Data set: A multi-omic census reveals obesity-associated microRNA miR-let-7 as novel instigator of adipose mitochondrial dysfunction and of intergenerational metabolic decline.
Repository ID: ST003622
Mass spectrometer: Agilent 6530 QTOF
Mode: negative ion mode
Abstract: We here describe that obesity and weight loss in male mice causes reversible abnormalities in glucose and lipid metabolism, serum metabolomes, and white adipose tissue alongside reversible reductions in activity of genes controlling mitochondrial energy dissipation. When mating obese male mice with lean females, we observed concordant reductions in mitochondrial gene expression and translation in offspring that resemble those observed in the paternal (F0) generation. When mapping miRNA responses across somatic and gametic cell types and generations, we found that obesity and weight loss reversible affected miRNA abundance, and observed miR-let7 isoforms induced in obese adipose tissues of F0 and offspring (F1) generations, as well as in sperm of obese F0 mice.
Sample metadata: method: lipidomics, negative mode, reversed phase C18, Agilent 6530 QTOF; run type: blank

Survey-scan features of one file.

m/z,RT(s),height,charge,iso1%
334.016,780,9.1e2,-,-
633.229,781,1.6e3,-,-
465.018,781,1.4e3,-,-
289.028,781,1.2e3,-,-
633.303,781,1.0e3,-,-
482.158,781,9.8e2,-,-
512.978,781,9.2e2,-,-
446.204,781,1.4e3,-,-
769.008,781,1.3e3,-,-
170.011,781,1.2e3,-,-
656.889,781,1.1e3,-,-
239.002,782,1.4e3,-,-
1177.785,782,1.0e3,-,-
445.991,782,1.0e3,-,-
171.101,782,1.2e3,-,-
528.003,782,1.0e3,-,-
1029.000,782,1.0e3,-,-
370.015,782,9.4e2,-,-
711.021,782,1.3e3,-,-
202.035,782,1.2e3,-,-
203.102,782,1.1e3,-,-
327.112,782,1.1e3,-,-
385.173,782,1.0e3,-,-
692.005,782,9.7e2,-,-
875.009,782,9.3e2,-,-
661.013,782,9.3e2,-,-
375.001,783,1.5e3,-,-
949.009,783,1.4e3,-,-
422.997,783,1.3e3,-,-
286.186,783,1.1e3,-,-
650.016,783,1.0e3,-,-
1079.004,783,9.9e2,-,-
339.203,783,9.6e2,-,-
179.061,783,1.4e3,-,-
311.171,783,1.4e3,-,-
799.041,783,1.2e3,-,-
353.211,783,1.2e3,-,-
456.030,783,1.1e3,-,-
299.149,783,1.0e3,-,-
963.020,783,9.8e2,-,-
1080.992,783,9.4e2,-,-
676.988,784,1.1e3,-,-
423.120,784,1.4e3,-,-
102.937,784,1.3e3,-,-
195.087,784,1.3e3,-,-
627.222,784,9.4e2,-,-
117.058,784,9.1e2,-,-
198.045,785,1.3e3,-,-
1101.012,785,9.6e2,-,-
219.010,785,9.9e2,-,-
441.256,785,9.7e2,-,-
221.005,786,1.3e3,-,-
384.938,786,1.2e3,-,-
359.187,786,1.0e3,-,-
489.299,786,9.7e2,-,-
319.233,786,1.6e3,-,-
568.993,786,1.3e3,-,-
359.190,786,1.1e3,-,-
404.996,786,9.2e2,-,-
991.009,786,9.1e2,-,-
650.995,787,1.5e3,-,-
142.119,787,1.2e3,-,-
581.393,787,1.2e3,-,-
1012.985,787,1.1e3,-,-
375.180,787,1.6e3,-,-
146.973,787,1.3e3,-,-
241.094,787,1.2e3,-,-
990.997,787,9.9e2,-,-
1014.989,787,9.3e2,-,-
777.018,788,1.6e3,-,-
527.995,788,1.2e3,-,-
367.028,788,1.1e3,-,-
373.203,788,1.6e3,-,-
169.064,788,1.1e3,-,-
381.228,788,9.1e2,-,-
512.354,788,9.1e2,-,-
271.089,789,1.6e3,-,-
745.034,789,1.6e3,-,-
261.137,789,1.1e3,-,-
144.996,789,1.0e3,-,-
415.309,789,1.3e3,-,-
297.244,789,1.2e3,-,-
327.112,789,1.1e3,-,-
584.955,789,9.5e2,-,-
478.996,790,1.1e3,-,-
941.013,790,9.8e2,-,-
217.168,790,9.4e2,-,-
692.000,790,1.3e3,-,-
930.988,790,1.2e3,-,-
1648.987,790,9.1e2,-,-
139.010,791,1.5e3,-,-
445.991,791,1.1e3,-,-
381.169,791,1.1e3,-,-
183.080,791,9.6e2,-,-
499.167,791,9.5e2,-,-
375.185,791,1.4e3,-,-
456.024,791,1.1e3,-,-
385.000,791,1.0e3,-,-
195.996,791,1.0e3,-,-
182.992,791,9.9e2,-,-
146.972,792,1.3e3,-,-
464.141,792,1.3e3,-,-
363.139,792,1.2e3,-,-
977.010,792,1.1e3,-,-
128.038,792,1.0e3,-,-
422.134,792,1.5e3,-,-
102.936,792,1.4e3,-,-
487.000,793,1.2e3,-,-
171.139,793,1.0e3,-,-
348.968,793,9.6e2,-,-
303.004,793,1.4e3,-,-
284.269,793,1.2e3,-,-
157.125,793,1.2e3,-,-
374.032,793,1.1e3,-,-
624.976,793,9.8e2,-,-
401.133,794,1.0e3,-,-
401.235,794,9.3e2,-,-
309.177,795,1.7e3,-,-
531.020,795,1.3e3,-,-
241.099,795,1.2e3,-,-
800.020,795,1.1e3,-,-
202.038,795,1.1e3,-,-
1094.986,795,1.1e3,-,-
456.033,795,9.4e2,-,-
189.091,795,1.1e3,-,-
888.998,795,9.3e2,-,-
465.014,796,1.3e3,-,-
520.910,796,1.2e3,-,-
609.998,796,1.2e3,-,-
1079.015,796,9.9e2,-,-
337.232,796,1.2e3,-,-
1061.005,796,1.0e3,-,-
441.255,796,9.6e2,-,-
356.968,797,1.6e3,-,-
325.187,797,1.3e3,-,-
1031.007,797,1.2e3,-,-
594.991,797,1.0e3,-,-
218.935,797,9.8e2,-,-
514.326,797,9.6e2,-,-
393.174,797,9.4e2,-,-
457.003,797,1.6e3,-,-
422.137,797,1.3e3,-,-
538.029,797,1.2e3,-,-
489.297,797,1.0e3,-,-
480.981,797,1.0e3,-,-
352.214,798,1.5e3,-,-
353.212,798,1.3e3,-,-
370.010,798,1.2e3,-,-
327.116,798,1.1e3,-,-
512.974,798,9.9e2,-,-
384.181,798,9.9e2,-,-
286.187,798,9.7e2,-,-
793.012,798,1.3e3,-,-
94.985,798,1.0e3,-,-
219.006,798,9.9e2,-,-
467.010,798,9.6e2,-,-
624.977,798,9.3e2,-,-
446.207,799,1.4e3,-,-
859.018,799,1.2e3,-,-
644.975,799,1.1e3,-,-
261.138,799,1.0e3,-,-
666.968,799,9.5e2,-,-
464.143,799,1.5e3,-,-
594.983,799,1.3e3,-,-
367.028,799,1.1e3,-,-
294.182,799,1.1e3,-,-
363.992,799,1.0e3,-,-
1012.997,799,1.0e3,-,-
875.013,800,1.1e3,-,-
352.219,800,1.0e3,-,-
385.005,800,1.0e3,-,-
726.984,800,9.6e2,-,-
217.165,800,9.4e2,-,-
271.086,800,1.7e3,-,-
449.023,801,1.3e3,-,-
299.146,801,1.3e3,-,-
483.139,801,1.2e3,-,-
448.035,801,1.0e3,-,-
977.022,801,9.2e2,-,-
622.008,801,9.2e2,-,-
650.997,801,1.4e3,-,-
359.187,801,1.2e3,-,-
297.244,801,1.1e3,-,-
657.018,801,9.2e2,-,-
990.997,801,9.1e2,-,-
568.997,802,1.3e3,-,-
241.096,802,1.3e3,-,-
99.010,802,1.1e3,-,-
233.157,802,1.0e3,-,-
676.029,802,9.2e2,-,-
718.020,803,1.7e3,-,-
612.315,803,1.6e3,-,-
486.991,803,1.4e3,-,-
464.136,803,1.3e3,-,-
609.996,803,1.3e3,-,-
181.072,803,1.2e3,-,-
985.006,803,1.2e3,-,-
322.992,803,9.7e2,-,-
489.303,803,9.6e2,-,-
385.170,803,1.1e3,-,-
